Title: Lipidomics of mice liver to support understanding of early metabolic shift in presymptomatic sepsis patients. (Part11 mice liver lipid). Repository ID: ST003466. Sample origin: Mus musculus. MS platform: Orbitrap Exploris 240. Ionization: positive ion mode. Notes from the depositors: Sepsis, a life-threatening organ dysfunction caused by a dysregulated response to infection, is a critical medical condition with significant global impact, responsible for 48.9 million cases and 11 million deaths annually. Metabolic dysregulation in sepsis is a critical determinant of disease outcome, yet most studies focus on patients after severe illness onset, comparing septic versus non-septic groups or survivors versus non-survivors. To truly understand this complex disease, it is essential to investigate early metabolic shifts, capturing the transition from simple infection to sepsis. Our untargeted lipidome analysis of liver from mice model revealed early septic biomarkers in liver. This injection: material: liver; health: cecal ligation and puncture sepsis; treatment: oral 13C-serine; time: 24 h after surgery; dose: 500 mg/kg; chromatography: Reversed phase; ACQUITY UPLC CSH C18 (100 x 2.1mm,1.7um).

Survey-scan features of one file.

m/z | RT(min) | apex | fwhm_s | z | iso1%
1198.139 | 13.83 | 6.1e5 | 4 | 1 | 94
1262.193 | 13.83 | 5.0e5 | 7 | - | -
1370.165 | 13.83 | 4.5e5 | 3 | - | -
1202.225 | 13.83 | 4.4e5 | 5 | - | -
1427.225 | 13.83 | 4.2e5 | 3 | - | -
1115.190 | 13.83 | 4.1e5 | 3 | - | -
1197.140 | 13.83 | 3.8e5 | 5 | - | -
482.405 | 13.83 | 3.4e5 | 16 | - | -
696.240 | 13.83 | 3.3e5 | 3 | - | -
1278.223 | 13.84 | 2.8e6 | 5 | 1 | 117
1204.240 | 13.84 | 2.7e6 | 6 | 1 | 110
810.682 | 13.84 | 2.5e6 | 4 | 1 | 51
832.663 | 13.84 | 2.1e6 | 4 | 1 | 70
1219.256 | 13.84 | 1.8e6 | 5 | 1 | 100
1079.290 | 13.84 | 1.5e6 | 4 | 1 | 38
815.699 | 13.84 | 1.3e6 | 5 | 1 | 53
1257.106 | 13.84 | 1.2e6 | 5 | 1 | 115
1102.316 | 13.84 | 1.1e6 | 3 | - | -
1040.252 | 13.84 | 7.3e5 | 3 | 1 | 95
1263.193 | 13.84 | 7.3e5 | 4 | - | -
1203.227 | 13.84 | 6.7e5 | 5 | - | -
1039.249 | 13.84 | 6.0e5 | 3 | - | -
951.198 | 13.84 | 3.9e5 | 4 | - | -
1101.302 | 13.84 | 3.7e5 | 7 | - | -
1106.315 | 13.84 | 3.6e5 | 5 | - | -
950.198 | 13.84 | 3.2e5 | 7 | - | -
843.668 | 13.84 | 3.1e5 | 4 | - | -
1159.363 | 13.85 | 1.1e6 | 5 | - | -
1244.129 | 13.85 | 9.6e5 | 3 | 1 | 69
1344.241 | 13.85 | 3.8e5 | 14 | - | -
337.274 | 13.85 | 3.0e5 | 4 | - | -
1272.247 | 13.85 | 3.0e5 | 7 | - | -
1445.383 | 13.86 | 2.7e6 | 3 | 1 | 111
1268.271 | 13.86 | 1.9e6 | 4 | - | -
1444.381 | 13.86 | 1.8e6 | 4 | - | -
784.666 | 13.86 | 1.8e6 | 4 | 1 | 66
806.648 | 13.86 | 1.6e6 | 4 | 1 | 72
692.619 | 13.86 | 1.5e6 | 4 | 1 | 54
706.635 | 13.86 | 1.1e6 | 4 | 1 | 57
1324.321 | 13.86 | 7.2e5 | 5 | 1 | 72
1271.260 | 13.86 | 6.4e5 | 5 | - | -
922.771 | 13.86 | 3.6e5 | 5 | - | -
647.563 | 13.86 | 3.2e5 | 3 | - | -
1082.255 | 13.87 | 3.6e6 | 3 | 1 | 104
1054.221 | 13.87 | 1.6e6 | 3 | 1 | 95
1068.239 | 13.87 | 9.0e5 | 3 | 1 | 92
1266.273 | 13.87 | 7.0e5 | 3 | - | -
629.552 | 13.87 | 5.9e5 | 4 | - | -
1052.208 | 13.87 | 4.8e5 | 3 | 1 | 101
1322.326 | 13.87 | 4.5e5 | 7 | 1 | 117
950.801 | 13.87 | 3.4e5 | 4 | - | -
698.255 | 13.88 | 2.6e6 | 4 | - | -
699.256 | 13.88 | 1.9e6 | 3 | 1 | 62
228.105 | 13.88 | 3.2e5 | 14 | - | -
1327.314 | 13.88 | 3.0e5 | 7 | - | -
628.603 | 13.89 | 2.8e6 | 4 | 1 | 49
719.702 | 13.89 | 2.5e6 | 3 | 1 | 64
684.570 | 13.89 | 1.2e6 | 3 | - | -
1284.278 | 13.89 | 9.5e5 | 4 | - | -
723.531 | 13.89 | 8.8e5 | 17 | - | -
642.581 | 13.90 | 2.5e6 | 5 | 1 | 41
602.587 | 13.90 | 9.0e5 | 3 | - | -
693.686 | 13.90 | 7.2e5 | 4 | - | -
620.597 | 13.91 | 4.0e6 | 3 | 1 | 32
1117.336 | 13.91 | 1.4e6 | 12 | - | -
1081.240 | 13.91 | 1.2e6 | 5 | - | -
1119.327 | 13.91 | 9.0e5 | 5 | - | -
1340.333 | 13.91 | 7.3e5 | 8 | - | -
1247.357 | 13.93 | 4.0e6 | 5 | - | -
203.086 | 13.93 | 3.9e6 | 5 | - | -
1186.308 | 13.93 | 3.8e6 | 3 | 1 | 102
299.062 | 13.93 | 2.9e6 | 5 | - | -
1221.109 | 13.93 | 2.8e6 | 3 | - | -
1261.374 | 13.93 | 2.7e6 | 5 | - | -
1310.195 | 13.93 | 2.2e6 | 5 | 1 | 109
285.010 | 13.93 | 2.1e6 | 4 | - | -
1206.324 | 13.93 | 2.1e6 | 3 | 1 | 88
1086.322 | 13.93 | 1.9e6 | 3 | - | -
268.978 | 13.93 | 1.9e6 | 5 | - | -
1141.207 | 13.93 | 1.7e6 | 5 | - | -
1366.259 | 13.93 | 1.6e6 | 3 | 1 | 86
305.342 | 13.93 | 1.4e6 | 3 | - | -
227.449 | 13.93 | 1.4e6 | 5 | - | -
305.592 | 13.93 | 1.3e6 | 3 | - | -
305.841 | 13.93 | 1.1e6 | 4 | - | -
1371.365 | 13.93 | 9.8e5 | 10 | - | -
750.558 | 13.93 | 9.4e5 | 5 | - | -
371.101 | 13.93 | 7.6e5 | 6 | - | -
305.831 | 13.93 | 6.6e5 | 3 | - | -
355.070 | 13.94 | 3.7e6 | 5 | 1 | 22
1172.307 | 13.94 | 3.3e6 | 3 | 1 | 91
1221.583 | 13.94 | 2.5e6 | 3 | - | -
1368.260 | 13.94 | 2.4e6 | 4 | 1 | 63
1087.324 | 13.94 | 2.2e6 | 3 | 1 | 81
1102.317 | 13.94 | 2.1e6 | 4 | - | -
1246.358 | 13.94 | 1.9e6 | 3 | - | -
1205.323 | 13.94 | 1.6e6 | 3 | - | -
764.574 | 13.94 | 1.2e6 | 8 | - | -
1234.360 | 13.94 | 1.2e6 | 4 | 1 | 97
225.043 | 13.94 | 1.1e6 | 5 | - | -
